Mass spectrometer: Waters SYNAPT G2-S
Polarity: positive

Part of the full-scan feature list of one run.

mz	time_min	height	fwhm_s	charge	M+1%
359.203	12.19	2.1e2	39	-	-
189.139	12.19	1.7e2	39	-	-
202.132	12.19	1.7e2	39	-	-
373.123	12.24	4.8e2	23	-	-
549.186	12.24	2.9e2	24	-	-
130.160	12.24	2.7e2	67	-	-
366.139	12.24	1.9e2	21	-	-
496.809	12.24	1.8e2	28	-	-
243.119	12.32	7.2e2	44	-	-
337.234	12.32	4.8e2	24	-	-
139.088	12.32	3.0e2	31	-	-
141.983	12.32	2.9e2	36	-	-
126.078	12.32	2.7e2	75	-	-
612.181	12.32	2.6e2	56	-	-
204.112	12.32	2.3e2	68	-	-
565.233	12.32	2.2e2	36	-	-
600.836	12.32	2.0e2	36	-	-
126.067	12.32	1.9e2	28	-	-
160.097	12.32	1.8e2	44	-	-
819.669	12.32	1.7e2	28	-	-
289.069	12.38	7.0e2	147	-	-
332.330	12.38	5.3e2	75	-	-
138.092	12.38	3.9e2	100	-	-
396.872	12.38	3.5e2	131	-	-
258.279	12.38	2.9e2	64	-	-
157.084	12.38	2.5e2	56	-	-
140.082	12.38	2.3e2	52	-	-
640.819	12.38	2.1e2	41	-	-
150.103	12.44	9.1e2	235	-	-
817.662	12.44	6.2e2	48	-	-
761.565	12.44	4.2e2	36	-	-
192.150	12.44	2.9e2	128	-	-
182.191	12.44	2.8e2	79	-	-
159.092	12.44	2.7e2	39	-	-
609.263	12.44	2.5e2	39	-	-
126.087	12.44	2.4e2	64	-	-
192.138	12.44	2.3e2	68	-	-
444.242	12.44	2.1e2	56	-	-
179.116	12.44	2.1e2	48	-	-
164.119	12.51	6.6e2	208	-	-
245.136	12.51	3.8e2	23	-	-
122.072	12.51	3.8e2	28	-	-
181.097	12.51	3.3e2	39	-	-
366.239	12.51	3.2e2	87	-	-
489.195	12.51	2.6e2	20	-	-
804.652	12.51	2.6e2	80	-	-
251.046	12.51	2.4e2	87	-	-
461.140	12.51	2.2e2	103	-	-
274.098	12.51	2.2e2	33	-	-
137.108	12.57	1.1e3	76	-	-
147.092	12.57	4.9e2	64	-	-
454.830	12.57	2.5e2	33	-	-
617.247	12.57	2.3e2	23	-	-
181.134	12.57	2.1e2	39	-	-
376.258	12.57	1.9e2	48	-	-
725.295	12.57	1.8e2	24	-	-
289.125	12.65	7.5e2	139	-	-
846.707	12.65	3.7e2	48	-	-
259.117	12.65	3.4e2	84	-	-
611.182	12.65	3.4e2	136	-	-
189.052	12.65	3.3e2	64	-	-
126.104	12.65	2.7e2	44	-	-
155.118	12.65	2.1e2	28	-	-
551.208	12.65	1.6e2	51	-	-
536.164	12.71	3.9e3	13	1	51
138.103	12.71	1.2e3	215	-	-
109.077	12.71	9.1e2	244	-	-
201.112	12.71	4.2e2	72	-	-
218.106	12.71	4.1e2	52	-	-
499.152	12.71	3.9e2	23	-	-
832.686	12.71	3.8e2	56	-	-
165.140	12.71	3.2e2	80	-	-
329.230	12.71	3.2e2	56	-	-
261.073	12.71	3.0e2	64	-	-
782.736	12.71	2.9e2	44	-	-
536.794	12.71	2.6e2	100	-	-
100.076	12.71	2.4e2	28	-	-
181.072	12.71	2.2e2	36	-	-
391.157	12.71	2.1e2	23	-	-
604.774	12.71	2.0e2	41	-	-
172.153	12.71	1.9e2	36	-	-
191.118	12.71	1.8e2	52	-	-
171.100	12.78	1.3e3	136	-	-
467.205	12.78	9.0e2	20	-	-
351.099	12.78	8.2e2	79	1	27
136.022	12.78	6.6e2	48	-	-
188.119	12.78	3.6e2	69	-	-
681.272	12.78	3.4e2	24	-	-
145.106	12.78	3.0e2	41	-	-
350.266	12.78	2.8e2	72	-	-
175.123	12.78	2.3e2	31	-	-
233.139	12.78	1.4e2	28	-	-
333.094	12.84	1.2e3	192	-	-
162.103	12.84	1.1e3	239	-	-
355.283	12.84	5.0e2	87	-	-
175.133	12.84	4.9e2	63	-	-
149.108	12.84	4.7e2	48	-	-
285.203	12.84	4.0e2	152	-	-
164.107	12.84	3.3e2	56	-	-
366.139	12.84	3.1e2	33	-	-
